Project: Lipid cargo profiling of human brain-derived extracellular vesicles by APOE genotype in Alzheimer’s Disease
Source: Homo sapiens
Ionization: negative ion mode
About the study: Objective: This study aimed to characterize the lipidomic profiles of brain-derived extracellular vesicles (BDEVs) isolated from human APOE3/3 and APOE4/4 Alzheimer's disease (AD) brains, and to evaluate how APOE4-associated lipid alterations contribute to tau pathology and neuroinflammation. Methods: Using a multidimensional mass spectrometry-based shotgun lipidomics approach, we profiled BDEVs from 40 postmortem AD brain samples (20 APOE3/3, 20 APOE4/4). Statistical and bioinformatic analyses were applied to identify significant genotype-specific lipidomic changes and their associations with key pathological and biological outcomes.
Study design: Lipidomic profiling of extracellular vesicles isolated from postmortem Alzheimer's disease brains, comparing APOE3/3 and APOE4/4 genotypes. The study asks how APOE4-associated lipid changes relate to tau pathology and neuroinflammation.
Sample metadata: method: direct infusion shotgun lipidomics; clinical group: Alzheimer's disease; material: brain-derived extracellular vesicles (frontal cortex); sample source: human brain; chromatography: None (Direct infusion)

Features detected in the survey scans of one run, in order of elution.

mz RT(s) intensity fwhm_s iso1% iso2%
915.646 230 7.3e4 7 - -
723.482 230 7.0e4 8 - -
737.496 230 6.8e4 7 - -
805.524 230 6.5e4 5 - -
916.523 230 5.9e4 17 - -
583.289 230 5.7e4 12 - -
868.537 230 5.3e4 10 - -
594.965 230 5.1e4 5 - -
843.522 230 5.1e4 4 - -
890.955 230 4.3e4 6 - -
777.567 230 4.2e4 6 - -
993.931 230 4.1e4 5 - -
701.533 231 6.2e4 6 - -
614.348 231 5.4e4 6 - -
930.537 231 4.8e4 5 - -
865.506 231 4.6e4 7 - -
667.946 231 4.6e4 6 - -
801.514 232 5.8e4 9 - -
925.928 232 5.4e4 8 - -
682.396 232 5.0e4 14 - -
584.301 232 4.9e4 10 - -
672.957 232 3.9e4 5 - -
848.658 233 6.0e4 3 - -
729.529 233 5.6e4 5 - -
914.506 233 4.6e4 9 - -
765.529 233 4.5e4 8 - -
896.496 233 4.5e4 5 - -
852.507 233 4.3e4 5 - -
920.947 233 4.2e4 9 - -
679.440 233 4.2e4 3 - -
911.945 233 3.7e4 4 - -
793.538 233 6.2e4 6 - -
668.577 233 6.1e4 14 - -
776.558 233 6.0e4 7 - -
631.546 233 5.4e4 8 - -
648.354 233 5.3e4 8 - -
779.545 233 4.7e4 6 - -
898.547 233 4.4e4 6 - -
860.535 233 4.3e4 4 - -
701.497 233 3.5e4 6 - -
994.922 234 4.0e4 6 - -
691.948 236 4.8e4 5 - -
956.926 236 4.3e4 5 - -
572.962 236 3.9e4 4 - -
632.493 236 3.8e4 4 - -
693.447 236 3.7e4 4 - -
660.451 236 3.6e4 6 - -
688.952 237 3.5e4 3 - -
